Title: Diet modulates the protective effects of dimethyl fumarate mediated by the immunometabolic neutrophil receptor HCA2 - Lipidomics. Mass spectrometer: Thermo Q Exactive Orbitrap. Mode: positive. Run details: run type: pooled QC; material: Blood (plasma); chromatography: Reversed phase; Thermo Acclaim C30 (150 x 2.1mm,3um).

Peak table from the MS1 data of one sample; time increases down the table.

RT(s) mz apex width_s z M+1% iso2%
1016 1106.6304 2.5e5 12 1 80 -
1018 891.7058 1.2e6 28 1 59 -
1018 865.6891 6.8e5 14 1 52 -
1018 645.6207 2.5e5 10 - - -
1020 920.3128 1.1e7 10 1 88 82
1020 670.6103 2.1e6 12 1 46 -
1020 648.6303 6.2e5 10 1 52 -
1022 672.6277 3.0e6 10 1 46 11
1022 675.5545 2.6e6 12 1 43 11
1022 650.6456 2.4e6 12 1 48 11
1022 739.5860 1.9e6 13 1 45 13
1022 734.6307 1.3e6 13 1 52 -
1022 630.6194 1.1e6 12 1 52 -
1022 916.6747 4.4e5 15 1 61 -
1022 950.7594 3.0e5 12 1 55 -
1024 894.6957 4.6e6 15 1 59 23
1026 765.6024 1.3e6 10 1 55 -
1026 760.6470 1.2e6 10 1 54 19
1026 1000.7762 1.0e6 12 1 70 28
1028 789.6015 3.7e6 12 1 50 15
1028 784.6472 3.1e6 12 1 54 -
1028 805.5774 5.4e5 10 - - -
1028 701.5718 3.5e5 10 1 54 20
1029 1590.4426 5.2e5 10 1 142 -
1032 1054.3004 4.7e6 10 1 102 102
1032 646.6124 3.2e6 12 1 45 -
1032 624.6303 2.2e6 12 1 46 10
1032 684.6284 7.6e5 10 1 46 -
1032 606.6195 6.1e5 12 1 47 -
1032 644.6357 3.4e5 12 1 46 -
1032 886.7513 3.1e5 41 - - -
1032 812.6558 3.0e5 12 1 50 -
1038 870.6963 5.9e6 17 1 56 17
1038 747.6302 2.9e6 9 1 57 16
1038 915.7069 2.8e6 12 1 60 -
1038 769.6120 2.6e6 9 1 55 17
1038 910.7518 1.7e6 13 1 63 -
1038 818.7204 1.1e6 15 1 28 -
1038 785.5877 6.0e5 12 - - -
1038 477.3369 6.0e5 9 1 33 -
1038 485.3997 4.8e5 9 1 33 -
1038 839.7007 4.8e5 13 1 43 -
1038 792.6883 4.3e5 9 1 53 -
1038 931.6808 2.8e5 12 1 61 -
1038 952.7737 2.8e5 14 1 56 -
1038 761.6277 2.8e5 9 1 47 -
1038 764.6574 2.7e5 9 1 54 -
1038 960.6664 2.6e5 17 1 52 18
1040 892.6771 5.6e5 17 1 58 -
1040 733.6142 4.6e5 11 - - -
1040 976.7753 4.6e5 9 1 56 24
1040 751.6241 2.8e5 11 1 46 -
1040 773.6029 2.5e5 7 1 49 -
1042 690.6380 6.4e6 10 1 46 11
1042 668.6559 5.7e6 10 1 48 13
1042 650.6458 8.6e5 12 1 45 17
1042 986.7589 4.7e5 11 1 58 -
1042 1405.2351 3.0e5 7 1 92 -
1042 1008.7410 2.5e5 11 1 59 -
1043 618.6193 8.4e6 10 1 46 11
1043 636.6300 3.9e6 10 1 49 11
1043 1294.2348 1.2e6 9 1 87 39
1043 600.6086 9.6e5 10 1 43 9
1043 1326.2615 6.9e5 7 1 89 49
1045 867.7042 4.6e5 55 1 58 -
1045 674.5853 4.0e5 10 1 48 13
1045 939.7630 2.7e5 10 1 68 -
1047 705.5803 4.2e5 10 1 48 -
1048 1402.2291 2.6e5 6 - - -
1050 765.6011 5.0e6 8 1 52 15
1050 851.6986 1.2e6 18 1 50 -
1050 781.5767 6.3e5 7 - - -
1050 919.6869 3.6e5 12 1 34 -
1053 829.7158 7.2e6 20 1 54 15
1053 760.6448 3.9e6 14 1 53 -
1053 848.6936 1.1e6 10 1 50 -
1053 774.6366 2.8e5 24 - - -
1055 905.8748 1.1e6 10 - - -
1055 599.5026 7.0e5 12 1 55 -
1055 808.7003 7.0e5 11 1 52 -
1055 826.7101 4.7e5 19 - - -
1055 939.7877 4.5e5 17 - - -
1055 896.7068 4.1e5 20 - - -
1055 897.7130 3.9e5 19 - - -
1058 1372.1194 5.5e6 13 1 97 51
1058 757.5542 4.4e6 13 1 59 -
1058 725.6381 4.1e6 13 - - -
1058 726.6324 2.4e6 13 1 34 -
1058 912.7644 2.0e6 19 - - -
1058 1424.1330 1.8e6 8 1 86 55
1058 893.5274 1.5e6 13 1 67 -
1058 886.7466 1.3e6 15 1 45 -
1058 961.5187 1.2e6 13 1 39 -
1058 774.5420 1.1e6 13 1 45 -
1058 825.5417 9.6e5 13 1 69 -
1058 747.5232 9.0e5 10 1 55 39
1058 1665.4537 8.9e5 10 - - -
1058 962.7524 8.4e5 15 1 81 -
1058 597.4870 7.8e5 13 1 47 -
1058 698.6261 7.1e5 10 - - -
